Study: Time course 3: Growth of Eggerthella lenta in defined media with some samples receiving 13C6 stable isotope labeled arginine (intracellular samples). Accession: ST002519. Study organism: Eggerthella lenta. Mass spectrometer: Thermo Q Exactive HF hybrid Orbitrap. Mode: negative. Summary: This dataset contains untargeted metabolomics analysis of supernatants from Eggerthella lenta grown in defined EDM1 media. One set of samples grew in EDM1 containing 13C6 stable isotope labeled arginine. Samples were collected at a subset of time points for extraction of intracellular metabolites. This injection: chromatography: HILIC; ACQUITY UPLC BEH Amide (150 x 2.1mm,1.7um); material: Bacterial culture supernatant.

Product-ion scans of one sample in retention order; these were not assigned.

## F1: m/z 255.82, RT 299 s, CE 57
54.96; 0.010 | 99.93; 0.015 | 131.22; 0.010 | 166.87; 0.015 | 169.30; 0.010 | 183.91; 0.027 | 184.88; 0.172 | 202.89; 0.201 | 217.85; 0.026 | 219.85; 1.000 | 255.82; 0.053

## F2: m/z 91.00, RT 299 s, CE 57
61.42; 0.570 | 80.99; 0.505 | 88.59; 0.535 | 90.93; 1.000 | 91.03; 0.649

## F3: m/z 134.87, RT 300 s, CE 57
83.99; 0.010 | 96.52; 0.011 | 99.93; 0.011 | 131.39; 0.010 | 134.83; 0.008 | 134.87; 1.000 | 134.89; 0.083

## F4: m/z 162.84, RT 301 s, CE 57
52.70; 0.014 | 56.68; 0.014 | 61.99; 0.116 | 62.11; 0.015 | 63.35; 0.015 | 75.28; 0.016 | 82.40; 0.014 | 107.56; 0.016 | 116.93; 0.021 | 162.84; 1.000

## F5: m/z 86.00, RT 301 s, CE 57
51.09; 0.029 | 56.95; 0.032 | 69.68; 0.031 | 72.35; 0.033 | 86.00; 1.000

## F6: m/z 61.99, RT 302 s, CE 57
61.99; 1.000

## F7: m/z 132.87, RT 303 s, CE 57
51.21; 0.010 | 57.86; 0.011 | 111.66; 0.010 | 116.78; 0.013 | 132.84; 0.015 | 132.87; 1.000

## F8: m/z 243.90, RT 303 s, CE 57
61.99; 1.000 | 89.93; 0.016 | 103.92; 0.019 | 151.91; 0.023 | 197.91; 0.152 | 197.93; 0.010 | 215.92; 0.012 | 243.90; 0.363

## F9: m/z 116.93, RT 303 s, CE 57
51.95; 0.009 | 56.02; 0.011 | 73.03; 0.504 | 89.07; 0.010 | 99.01; 0.047 | 99.93; 0.696 | 100.93; 0.023 | 116.90; 0.012 | 116.93; 1.000 | 116.95; 0.016 | 117.02; 0.093

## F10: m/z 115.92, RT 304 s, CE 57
68.11; 0.035 | 70.03; 0.061 | 72.05; 0.213 | 73.03; 0.223 | 89.01; 0.149 | 98.02; 0.361 | 99.01; 0.083 | 99.93; 1.000 | 109.24; 0.032 | 110.70; 0.032 | 115.92; 0.240 | 116.03; 0.140 | 116.04; 0.162 | 116.07; 0.249

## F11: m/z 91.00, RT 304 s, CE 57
57.89; 0.552 | 61.02; 0.490 | 69.27; 0.525 | 83.98; 0.632 | 84.84; 0.619 | 91.03; 1.000

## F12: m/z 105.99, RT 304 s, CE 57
59.25; 0.016 | 60.00; 1.000 | 61.99; 0.021 | 105.99; 0.132

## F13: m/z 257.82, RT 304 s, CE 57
55.46; 0.013 | 63.76; 0.013 | 76.97; 0.013 | 99.93; 0.016 | 180.41; 0.014 | 183.91; 0.040 | 184.88; 0.165 | 186.87; 0.076 | 202.89; 0.172 | 204.88; 0.096 | 219.82; 0.015 | 219.85; 0.492 | 221.84; 1.000 | 257.82; 0.092

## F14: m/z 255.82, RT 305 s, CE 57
51.76; 0.010 | 54.96; 0.011 | 76.97; 0.010 | 137.97; 0.010 | 182.88; 0.012 | 183.91; 0.040 | 184.88; 0.194 | 188.14; 0.011 | 202.89; 0.214 | 202.91; 0.014 | 217.85; 0.020 | 219.78; 0.011 | 219.85; 1.000 | 255.82; 0.064

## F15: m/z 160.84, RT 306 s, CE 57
85.85; 0.014 | 99.93; 0.039 | 115.92; 0.031 | 116.93; 0.107 | 142.92; 0.016 | 160.61; 0.017 | 160.84; 1.000

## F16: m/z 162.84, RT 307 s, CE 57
52.80; 0.013 | 61.99; 0.106 | 66.01; 0.024 | 116.92; 0.015 | 116.93; 0.018 | 140.26; 0.017 | 162.81; 0.025 | 162.84; 1.000

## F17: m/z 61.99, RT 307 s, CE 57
61.99; 1.000

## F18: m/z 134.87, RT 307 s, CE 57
79.57; 0.011 | 85.68; 0.011 | 99.93; 0.015 | 109.94; 0.010 | 134.84; 0.017 | 134.87; 1.000 | 134.89; 0.064

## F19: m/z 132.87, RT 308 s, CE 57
87.08; 0.011 | 115.92; 0.014 | 132.84; 0.016 | 132.87; 1.000 | 132.89; 0.016 | 133.07; 0.015

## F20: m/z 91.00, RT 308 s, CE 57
52.64; 0.767 | 75.87; 0.785 | 88.07; 0.664 | 91.03; 1.000

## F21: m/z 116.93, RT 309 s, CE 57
53.93; 0.011 | 73.03; 0.556 | 83.98; 0.009 | 84.79; 0.011 | 84.87; 0.009 | 95.44; 0.011 | 99.01; 0.054 | 99.93; 0.768 | 100.93; 0.037 | 116.91; 0.018 | 116.93; 1.000 | 116.95; 0.020 | 117.02; 0.100

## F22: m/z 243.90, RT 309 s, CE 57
61.99; 1.000 | 89.93; 0.032 | 103.92; 0.020 | 119.92; 0.013 | 151.91; 0.021 | 197.91; 0.156 | 243.87; 0.013 | 243.90; 0.304

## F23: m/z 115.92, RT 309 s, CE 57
58.19; 0.032 | 72.05; 0.329 | 73.03; 0.393 | 84.08; 0.034 | 88.04; 0.070 | 89.01; 0.140 | 98.02; 0.518 | 99.01; 0.086 | 99.93; 1.000 | 106.14; 0.032 | 115.92; 0.274 | 116.03; 0.140 | 116.04; 0.204 | 116.07; 0.240

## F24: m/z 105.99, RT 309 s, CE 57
59.27; 0.018 | 60.00; 1.000 | 81.87; 0.017 | 85.20; 0.019 | 105.99; 0.117

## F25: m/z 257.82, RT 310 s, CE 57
60.77; 0.015 | 78.20; 0.015 | 92.63; 0.018 | 116.75; 0.016 | 123.34; 0.017 | 183.91; 0.036 | 184.88; 0.164 | 186.87; 0.081 | 198.06; 0.015 | 202.89; 0.214 | 204.88; 0.107 | 219.85; 0.474 | 221.84; 1.000 | 257.82; 0.108

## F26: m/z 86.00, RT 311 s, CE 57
53.04; 0.035 | 86.00; 1.000

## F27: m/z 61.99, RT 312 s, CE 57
61.99; 1.000

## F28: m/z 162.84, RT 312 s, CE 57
59.04; 0.013 | 61.99; 0.082 | 84.37; 0.011 | 92.62; 0.011 | 99.12; 0.011 | 104.90; 0.013 | 116.92; 0.017 | 162.84; 1.000 | 162.87; 0.016

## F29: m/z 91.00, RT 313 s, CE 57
54.44; 0.841 | 74.20; 0.783 | 81.36; 0.978 | 91.03; 1.000

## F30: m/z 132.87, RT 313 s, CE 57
55.98; 0.009 | 132.84; 0.015 | 132.87; 1.000 | 132.90; 0.016

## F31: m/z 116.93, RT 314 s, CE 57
71.45; 0.011 | 73.03; 0.626 | 74.02; 0.012 | 85.76; 0.011 | 99.01; 0.047 | 99.93; 0.753 | 100.93; 0.030 | 114.80; 0.011 | 116.91; 0.014 | 116.93; 1.000 | 116.95; 0.017 | 117.02; 0.110

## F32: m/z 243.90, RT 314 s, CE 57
61.99; 1.000 | 89.93; 0.021 | 103.92; 0.022 | 119.92; 0.012 | 144.37; 0.011 | 151.91; 0.022 | 197.91; 0.167 | 215.92; 0.017 | 243.87; 0.015 | 243.90; 0.338

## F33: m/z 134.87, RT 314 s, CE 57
99.93; 0.016 | 107.04; 0.016 | 134.84; 0.016 | 134.87; 1.000 | 134.90; 0.051

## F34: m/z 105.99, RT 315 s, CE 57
56.08; 0.021 | 60.00; 1.000 | 93.57; 0.019 | 94.40; 0.020 | 105.99; 0.089

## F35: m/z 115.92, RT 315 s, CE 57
58.31; 0.038 | 70.03; 0.068 | 72.05; 0.360 | 73.03; 0.441 | 88.04; 0.055 | 89.01; 0.152 | 89.89; 0.042 | 98.02; 0.477 | 99.01; 0.141 | 99.93; 1.000 | 115.92; 0.338 | 116.03; 0.198 | 116.04; 0.245 | 116.07; 0.284

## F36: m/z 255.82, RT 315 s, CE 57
53.23; 0.012 | 74.02; 0.011 | 99.93; 0.012 | 129.34; 0.011 | 183.91; 0.030 | 184.88; 0.174 | 196.05; 0.015 | 200.89; 0.011 | 202.89; 0.241 | 213.75; 0.012 | 219.82; 0.025 | 219.85; 1.000 | 219.90; 0.018 | 255.82; 0.070

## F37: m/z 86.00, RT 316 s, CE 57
51.17; 0.047 | 62.36; 0.045 | 67.75; 0.047 | 73.70; 0.042 | 86.00; 1.000

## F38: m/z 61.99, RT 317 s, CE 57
61.99; 1.000

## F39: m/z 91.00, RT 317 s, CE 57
52.68; 0.859 | 58.13; 1.000 | 80.46; 0.850

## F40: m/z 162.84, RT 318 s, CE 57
61.99; 0.078 | 66.01; 0.015 | 67.98; 0.008 | 147.00; 0.009 | 162.81; 0.013 | 162.84; 1.000

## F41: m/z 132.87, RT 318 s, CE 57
54.10; 0.010 | 78.93; 0.009 | 98.88; 0.009 | 111.64; 0.011 | 132.84; 0.013 | 132.87; 1.000

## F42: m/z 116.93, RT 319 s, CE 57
50.47; 0.012 | 69.69; 0.012 | 73.03; 0.625 | 99.01; 0.070 | 99.93; 0.708 | 100.93; 0.019 | 116.90; 0.014 | 116.93; 1.000 | 116.95; 0.018 | 117.02; 0.139

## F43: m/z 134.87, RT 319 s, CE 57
86.64; 0.010 | 98.06; 0.009 | 99.93; 0.012 | 134.87; 1.000 | 134.89; 0.071

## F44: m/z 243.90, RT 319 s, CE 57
51.73; 0.011 | 52.95; 0.010 | 59.32; 0.013 | 61.99; 1.000 | 70.73; 0.013 | 89.93; 0.020 | 103.92; 0.024 | 106.49; 0.012 | 119.92; 0.015 | 151.91; 0.029 | 197.91; 0.161 | 198.12; 0.012 | 215.92; 0.016 | 243.90; 0.340

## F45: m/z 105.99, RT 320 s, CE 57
60.00; 1.000 | 70.65; 0.016 | 95.53; 0.019 | 96.99; 0.016 | 105.99; 0.117

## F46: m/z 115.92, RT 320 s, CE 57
57.34; 0.048 | 70.03; 0.061 | 72.05; 0.380 | 73.03; 0.430 | 88.04; 0.069 | 89.01; 0.221 | 89.65; 0.048 | 98.02; 0.600 | 99.01; 0.113 | 99.93; 1.000 | 115.92; 0.289 | 116.03; 0.150 | 116.04; 0.337 | 116.07; 0.382

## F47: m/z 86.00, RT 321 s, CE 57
52.87; 0.047 | 83.98; 0.042 | 86.00; 1.000

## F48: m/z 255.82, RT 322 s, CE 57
59.44; 0.013 | 75.22; 0.011 | 99.93; 0.014 | 105.45; 0.012 | 151.57; 0.012 | 183.91; 0.024 | 184.88; 0.130 | 202.89; 0.190 | 219.82; 0.024 | 219.85; 1.000 | 219.87; 0.027 | 219.95; 0.016 | 223.62; 0.013 | 255.82; 0.068

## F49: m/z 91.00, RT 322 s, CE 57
64.58; 0.933 | 69.07; 0.909 | 71.77; 1.000

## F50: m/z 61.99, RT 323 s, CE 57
61.99; 1.000

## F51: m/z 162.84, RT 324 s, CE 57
61.99; 0.066 | 132.00; 0.009 | 162.80; 0.012 | 162.84; 1.000 | 162.87; 0.017

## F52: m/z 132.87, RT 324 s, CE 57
66.01; 0.009 | 71.01; 0.011 | 132.84; 0.010 | 132.87; 1.000 | 132.90; 0.015 | 133.07; 0.012

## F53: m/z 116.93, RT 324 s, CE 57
58.34; 0.011 | 61.10; 0.011 | 73.03; 0.729 | 93.27; 0.011 | 99.01; 0.073 | 99.93; 0.630 | 100.93; 0.027 | 116.91; 0.018 | 116.93; 1.000 | 117.02; 0.132

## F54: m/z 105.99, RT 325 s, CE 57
52.63; 0.019 | 60.00; 1.000 | 105.99; 0.124

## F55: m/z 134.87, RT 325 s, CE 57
99.72; 0.010 | 134.83; 0.017 | 134.87; 1.000 | 134.89; 0.061

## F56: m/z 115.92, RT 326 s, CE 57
72.05; 0.366 | 73.03; 0.347 | 88.04; 0.061 | 89.01; 0.142 | 97.95; 0.040 | 98.02; 0.551 | 99.01; 0.068 | 99.93; 1.000 | 115.92; 0.301 | 116.03; 0.185 | 116.04; 0.303 | 116.07; 0.323 | 116.17; 0.044

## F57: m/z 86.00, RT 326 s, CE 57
64.00; 0.060 | 74.02; 0.056 | 86.00; 1.000

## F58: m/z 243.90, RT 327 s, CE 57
59.84; 0.015 | 61.99; 1.000 | 63.99; 0.016 | 89.93; 0.021 | 103.75; 0.016 | 103.92; 0.022 | 118.07; 0.013 | 187.57; 0.016 | 197.91; 0.165 | 215.92; 0.014 | 234.75; 0.016 | 243.90; 0.367

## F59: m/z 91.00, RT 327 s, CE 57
51.42; 0.716 | 69.46; 0.735 | 91.03; 1.000

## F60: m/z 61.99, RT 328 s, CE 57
61.99; 1.000

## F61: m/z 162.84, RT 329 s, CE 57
61.99; 0.063 | 101.08; 0.008 | 115.86; 0.008 | 155.84; 0.008 | 162.80; 0.012 | 162.84; 1.000 | 162.87; 0.016

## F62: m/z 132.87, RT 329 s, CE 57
132.84; 0.014 | 132.87; 1.000 | 132.90; 0.011 | 133.07; 0.016

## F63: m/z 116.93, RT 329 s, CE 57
73.03; 0.621 | 77.32; 0.012 | 83.98; 0.013 | 85.99; 0.011 | 93.57; 0.013 | 99.01; 0.066 | 99.93; 0.723 | 100.93; 0.038 | 116.90; 0.013 | 116.93; 1.000 | 117.02; 0.101

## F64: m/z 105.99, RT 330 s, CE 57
50.40; 0.020 | 56.52; 0.021 | 60.00; 1.000 | 105.99; 0.146

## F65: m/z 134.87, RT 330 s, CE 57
50.34; 0.011 | 99.93; 0.015 | 134.87; 1.000 | 134.89; 0.075 | 135.05; 0.009

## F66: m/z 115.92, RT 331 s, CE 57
70.03; 0.049 | 72.05; 0.345 | 73.03; 0.482 | 88.04; 0.050 | 89.01; 0.136 | 98.02; 0.508 | 99.01; 0.123 | 99.93; 1.000 | 104.91; 0.040 | 110.53; 0.038 | 115.92; 0.256 | 116.03; 0.135 | 116.04; 0.267 | 116.07; 0.297

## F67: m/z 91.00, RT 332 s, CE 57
56.86; 0.958 | 72.67; 0.854 | 91.03; 1.000

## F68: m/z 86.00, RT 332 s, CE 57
56.51; 0.045 | 77.12; 0.050 | 86.00; 1.000

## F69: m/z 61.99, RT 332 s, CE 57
61.99; 1.000

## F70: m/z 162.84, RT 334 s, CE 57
61.99; 0.049 | 116.93; 0.008 | 162.81; 0.012 | 162.84; 1.000

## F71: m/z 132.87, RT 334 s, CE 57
72.10; 0.009 | 88.12; 0.009 | 88.99; 0.011 | 117.15; 0.010 | 132.87; 1.000 | 132.90; 0.018 | 133.07; 0.015

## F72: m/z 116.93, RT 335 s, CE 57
73.03; 0.732 | 89.36; 0.012 | 99.01; 0.069 | 99.93; 0.700 | 100.93; 0.028 | 116.91; 0.015 | 116.93; 1.000 | 116.95; 0.019 | 116.98; 0.010 | 117.02; 0.149

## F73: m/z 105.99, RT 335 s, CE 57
60.00; 1.000 | 95.62; 0.021 | 105.99; 0.139

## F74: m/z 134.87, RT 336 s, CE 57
52.06; 0.010 | 84.92; 0.009 | 99.93; 0.013 | 134.84; 0.011 | 134.87; 1.000 | 134.90; 0.027

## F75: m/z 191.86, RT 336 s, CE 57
61.99; 0.458 | 63.99; 0.032 | 69.99; 0.028 | 90.93; 0.043 | 92.34; 0.028 | 102.95; 0.079 | 103.95; 0.060 | 145.86; 0.664 | 147.05; 0.037 | 147.94; 0.044 | 161.88; 0.028 | 163.87; 1.000 | 191.86; 0.185 | 192.07; 0.163

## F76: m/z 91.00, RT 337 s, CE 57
58.90; 0.878 | 66.19; 0.898 | 79.56; 0.860 | 84.19; 0.991 | 91.03; 1.000

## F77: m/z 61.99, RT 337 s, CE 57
61.99; 1.000

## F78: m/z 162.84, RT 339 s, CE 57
61.99; 0.040 | 117.15; 0.008 | 118.93; 0.006 | 162.81; 0.019 | 162.84; 1.000 | 162.88; 0.012

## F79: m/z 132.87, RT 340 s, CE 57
132.84; 0.018 | 132.87; 1.000 | 132.90; 0.014 | 133.07; 0.014

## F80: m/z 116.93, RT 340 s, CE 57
51.14; 0.010 | 65.46; 0.011 | 69.76; 0.011 | 73.03; 0.821 | 73.60; 0.013 | 82.95; 0.012 | 99.01; 0.080 | 99.91; 0.021 | 99.93; 0.799 | 100.93; 0.042 | 116.93; 1.000 | 116.95; 0.017 | 117.02; 0.154

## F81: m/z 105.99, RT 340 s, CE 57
59.42; 0.022 | 60.00; 1.000 | 65.62; 0.019 | 84.54; 0.020 | 97.23; 0.022 | 105.99; 0.141

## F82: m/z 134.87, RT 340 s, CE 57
134.05; 0.012 | 134.84; 0.016 | 134.87; 1.000 | 134.89; 0.042

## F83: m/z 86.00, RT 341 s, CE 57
52.33; 0.049 | 86.00; 1.000

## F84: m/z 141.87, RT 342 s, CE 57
57.36; 0.086 | 67.54; 0.076 | 112.65; 0.091 | 141.87; 1.000 | 142.05; 0.222

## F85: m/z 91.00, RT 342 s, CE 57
52.40; 0.831 | 53.53; 1.000 | 54.15; 0.765 | 61.09; 0.819 | 62.40; 0.761 | 63.01; 0.869 | 70.94; 0.744 | 71.81; 0.822 | 74.88; 0.795 | 79.95; 0.864 | 87.43; 0.767 | 88.04; 0.855 | 90.83; 0.771 | 91.03; 0.984

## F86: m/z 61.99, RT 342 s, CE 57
61.99; 1.000

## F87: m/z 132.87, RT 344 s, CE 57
56.00; 0.008 | 97.10; 0.009 | 118.42; 0.010 | 120.11; 0.009 | 132.84; 0.015 | 132.87; 1.000 | 132.90; 0.023

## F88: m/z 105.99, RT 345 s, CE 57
58.56; 0.025 | 60.00; 1.000 | 82.19; 0.023 | 105.99; 0.118

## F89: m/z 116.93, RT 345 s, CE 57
62.94; 0.012 | 63.60; 0.013 | 73.03; 0.636 | 90.72; 0.011 | 99.01; 0.074 | 99.93; 0.784 | 100.93; 0.030 | 107.06; 0.014 | 116.93; 1.000 | 116.95; 0.019 | 117.02; 0.125

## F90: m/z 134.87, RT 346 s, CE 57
107.01; 0.007 | 114.13; 0.008 | 134.83; 0.015 | 134.87; 1.000 | 134.89; 0.028

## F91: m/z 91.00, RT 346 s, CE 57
53.31; 0.783 | 57.92; 0.796 | 62.25; 0.881 | 62.96; 1.000 | 63.79; 0.751 | 71.50; 0.762 | 74.76; 0.900 | 74.80; 0.743 | 77.63; 0.808 | 78.21; 0.748 | 82.79; 0.792 | 85.91; 0.803 | 85.96; 0.848 | 91.03; 0.768
